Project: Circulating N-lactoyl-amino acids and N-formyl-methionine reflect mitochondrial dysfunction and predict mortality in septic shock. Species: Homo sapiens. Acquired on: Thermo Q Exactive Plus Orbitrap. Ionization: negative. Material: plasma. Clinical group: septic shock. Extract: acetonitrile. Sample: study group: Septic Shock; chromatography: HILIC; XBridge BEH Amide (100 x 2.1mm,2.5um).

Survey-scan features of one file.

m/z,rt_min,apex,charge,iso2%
365.135,5.57,1.9e5,-,-
260.076,5.57,1.8e5,-,-
157.123,5.57,1.6e5,-,-
213.039,5.57,8.6e4,-,-
393.883,5.57,8.4e4,-,-
288.996,5.59,4.6e5,-,-
157.012,5.59,4.3e5,-,-
160.968,5.59,3.1e5,-,-
293.028,5.59,1.4e5,-,-
424.930,5.59,1.4e5,-,-
226.996,5.59,1.3e5,-,-
97.965,5.59,1.1e5,-,-
168.991,5.59,9.4e4,-,-
352.868,5.59,9.1e4,-,-
71.014,5.61,8.5e5,-,-
311.098,5.61,6.9e5,-,-
201.124,5.61,6.2e5,-,-
371.120,5.61,5.5e5,-,-
221.031,5.61,2.7e5,-,-
238.093,5.61,1.9e5,-,-
265.075,5.61,1.9e5,-,-
95.014,5.61,1.7e5,-,-
403.156,5.61,1.3e5,-,-
145.062,5.61,1.2e5,-,-
263.017,5.61,1.2e5,-,-
278.082,5.61,1.1e5,-,-
215.015,5.61,1.1e5,-,-
144.067,5.61,1.0e5,-,-
109.041,5.61,1.0e5,-,-
448.847,5.61,9.8e4,-,-
244.113,5.61,8.3e4,-,-
307.007,5.61,8.2e4,-,-
308.099,5.61,8.1e4,-,-
99.020,5.61,6.6e4,-,-
400.112,5.61,6.4e4,-,-
179.038,5.63,1.0e6,-,-
85.030,5.63,7.3e5,-,-
271.114,5.63,7.3e5,-,-
252.893,5.63,3.6e5,-,-
268.104,5.63,3.4e5,-,-
271.071,5.63,1.9e5,-,-
350.869,5.63,1.8e5,-,-
286.060,5.63,1.4e5,-,-
95.025,5.63,1.4e5,-,-
194.103,5.63,1.3e5,-,-
296.882,5.63,1.2e5,-,-
207.051,5.63,9.1e4,-,-
159.030,5.63,8.2e4,-,-
150.056,5.63,6.5e4,-,-
110.025,5.63,5.8e4,-,-
101.061,5.65,9.3e5,-,-
199.001,5.65,8.1e5,-,-
327.153,5.65,7.1e5,-,-
318.096,5.65,7.1e5,-,-
72.009,5.65,6.2e5,-,-
193.035,5.65,5.0e5,-,-
212.160,5.65,4.5e5,-,-
105.019,5.65,4.4e5,-,-
177.041,5.65,3.2e5,-,-
111.009,5.65,3.0e5,-,-
249.082,5.65,2.9e5,-,-
209.030,5.65,1.9e5,-,-
225.062,5.65,1.9e5,-,-
150.023,5.65,1.9e5,-,-
154.062,5.65,1.8e5,-,-
314.005,5.65,1.3e5,-,-
416.074,5.65,1.1e5,-,-
115.004,5.65,1.0e5,-,-
394.859,5.65,8.6e4,-,-
254.891,5.65,7.0e4,-,-
113.036,5.65,6.5e4,-,-
227.104,5.65,5.9e4,-,-
106.059,5.65,4.8e4,-,-
74.025,5.67,1.2e6,-,-
304.134,5.67,9.6e5,-,-
203.104,5.67,4.3e5,-,-
163.025,5.67,3.9e5,-,-
182.032,5.67,3.7e5,-,-
116.960,5.67,3.5e5,-,-
159.066,5.67,3.0e5,-,-
119.048,5.67,2.0e5,-,-
103.004,5.67,1.8e5,-,-
196.926,5.67,1.6e5,-,-
133.014,5.67,1.4e5,-,-
175.025,5.67,1.4e5,-,-
95.986,5.67,1.1e5,-,-
106.041,5.67,7.0e4,-,-
84.009,5.67,6.8e4,-,-
102.020,5.67,6.7e4,-,-
94.981,5.69,5.4e5,-,-
117.019,5.69,5.4e5,-,-
145.051,5.69,3.6e5,-,-
91.030,5.69,2.3e5,-,-
267.091,5.69,2.3e5,-,-
112.040,5.69,1.8e5,-,-
336.971,5.71,1.1e6,-,-
196.983,5.71,9.2e5,-,-
311.099,5.71,4.8e5,-,-
118.041,5.71,2.2e5,-,-
590.968,5.73,1.1e6,-,-
